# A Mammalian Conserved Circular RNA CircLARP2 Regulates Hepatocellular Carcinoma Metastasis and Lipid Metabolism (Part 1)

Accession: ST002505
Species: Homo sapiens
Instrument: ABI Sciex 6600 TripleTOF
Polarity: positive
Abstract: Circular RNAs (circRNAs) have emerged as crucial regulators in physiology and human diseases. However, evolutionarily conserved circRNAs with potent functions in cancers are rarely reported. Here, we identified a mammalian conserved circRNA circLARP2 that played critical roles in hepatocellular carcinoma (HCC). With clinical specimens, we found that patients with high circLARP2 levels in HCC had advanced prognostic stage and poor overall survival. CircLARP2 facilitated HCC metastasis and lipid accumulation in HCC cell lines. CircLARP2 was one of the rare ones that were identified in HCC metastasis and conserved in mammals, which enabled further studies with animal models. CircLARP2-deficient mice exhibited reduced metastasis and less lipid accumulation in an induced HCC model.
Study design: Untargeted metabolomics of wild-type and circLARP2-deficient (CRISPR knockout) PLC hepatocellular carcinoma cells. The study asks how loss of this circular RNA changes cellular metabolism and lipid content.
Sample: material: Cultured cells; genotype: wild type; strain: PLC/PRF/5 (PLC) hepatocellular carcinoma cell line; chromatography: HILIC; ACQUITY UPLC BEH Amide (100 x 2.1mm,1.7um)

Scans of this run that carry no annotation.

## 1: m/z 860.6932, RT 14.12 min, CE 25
860.6926 : 999
184.0729 : 22

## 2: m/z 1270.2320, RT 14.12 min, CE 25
630.6168 : 232
612.6067 : 54
604.6018 : 206
282.2788 : 128
264.2680 : 999
252.2682 : 82

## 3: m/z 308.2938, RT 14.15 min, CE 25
308.2940 : 999
291.1943 : 9

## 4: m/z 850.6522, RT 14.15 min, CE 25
850.6508 : 999
807.5873 : 7
791.5883 : 14
709.6120 : 13
687.6208 : 8
577.5184 : 6
492.3726 : 10
184.0730 : 50
164.0081 : 16
146.9818 : 9
120.9660 : 8

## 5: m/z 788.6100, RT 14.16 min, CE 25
788.6158 : 55
185.0764 : 47
184.0728 : 999

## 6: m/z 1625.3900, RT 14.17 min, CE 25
795.6880 : 254
794.6844 : 247
633.6358 : 208
632.6323 : 270
615.6255 : 92
614.6219 : 117
282.2785 : 87
265.2714 : 240
264.2679 : 999
252.2680 : 70

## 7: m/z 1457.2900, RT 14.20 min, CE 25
835.6802 : 999
834.6772 : 842

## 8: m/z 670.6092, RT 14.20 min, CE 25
670.6089 : 999

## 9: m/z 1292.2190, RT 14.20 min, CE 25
670.6093 : 999
644.5939 : 583

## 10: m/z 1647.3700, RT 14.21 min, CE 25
835.6801 : 999
834.6771 : 997

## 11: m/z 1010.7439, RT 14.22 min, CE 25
1010.7449 : 999
848.6951 : 8

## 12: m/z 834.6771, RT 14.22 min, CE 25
834.6768 : 999

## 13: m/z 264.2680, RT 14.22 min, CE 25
264.2679 : 999
82.0656 : 12

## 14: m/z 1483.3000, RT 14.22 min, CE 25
835.6807 : 999
834.6776 : 917

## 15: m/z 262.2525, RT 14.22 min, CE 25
262.2523 : 999
82.0656 : 14

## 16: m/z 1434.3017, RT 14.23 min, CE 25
794.6855 : 311
632.6312 : 314
614.6198 : 140
282.2779 : 88
264.2681 : 999
252.2674 : 66

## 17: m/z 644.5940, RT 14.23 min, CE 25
644.5934 : 999

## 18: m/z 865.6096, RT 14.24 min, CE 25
847.5940 : 360
806.6356 : 999
795.5662 : 97
763.5815 : 113
745.5635 : 248
721.5644 : 107
715.5529 : 238
682.6462 : 888
632.6306 : 96
609.3720 : 151
520.3430 : 165
507.3369 : 682
501.3607 : 92
466.3334 : 151
465.3332 : 124
449.3323 : 255
447.3158 : 110
440.3182 : 494
264.2676 : 307
184.0730 : 219
146.9816 : 294
86.0968 : 175

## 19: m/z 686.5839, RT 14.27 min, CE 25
686.5806 : 999
668.6427 : 58
645.5912 : 49
613.0349 : 19
491.3280 : 19
431.0835 : 66
429.0851 : 27
361.0257 : 64
360.0287 : 45
359.0264 : 42
355.0677 : 43
299.0619 : 21
292.2969 : 54
239.0950 : 28
239.0174 : 18

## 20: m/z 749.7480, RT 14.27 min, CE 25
262.2513 : 41
185.0765 : 53
184.0729 : 365
102.1279 : 999

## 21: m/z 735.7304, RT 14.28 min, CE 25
262.2528 : 49
185.0765 : 85
184.0730 : 503
88.1124 : 999

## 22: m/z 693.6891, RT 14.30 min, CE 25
631.6200 : 179
630.6173 : 303
613.6125 : 41
612.6072 : 64
280.2626 : 140
264.2679 : 73
263.2560 : 173
262.2523 : 999
250.2526 : 92

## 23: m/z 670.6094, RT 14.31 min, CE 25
670.6090 : 999

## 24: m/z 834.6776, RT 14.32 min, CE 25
834.6772 : 999
184.0733 : 8

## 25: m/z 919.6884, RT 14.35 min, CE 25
919.6763 : 353
860.6180 : 98
851.6927 : 948
832.5853 : 84
792.6204 : 999
736.6309 : 136
668.6302 : 877
292.0395 : 70
184.0730 : 158
146.9815 : 247
86.0968 : 219

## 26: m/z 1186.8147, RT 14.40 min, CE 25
1186.8135 : 999
1024.7611 : 102

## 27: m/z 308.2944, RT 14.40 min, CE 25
308.2941 : 999
290.2120 : 7
95.0857 : 5
90.9768 : 16

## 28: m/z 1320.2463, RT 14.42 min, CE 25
672.6246 : 853
671.6140 : 198
670.6097 : 999

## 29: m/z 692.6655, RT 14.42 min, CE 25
630.6168 : 459
612.6021 : 93
577.5215 : 160
368.3877 : 47
341.3030 : 69
280.2632 : 177
264.2685 : 128
262.2522 : 999
250.2527 : 90
184.0731 : 794

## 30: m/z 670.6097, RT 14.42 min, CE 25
670.6091 : 999
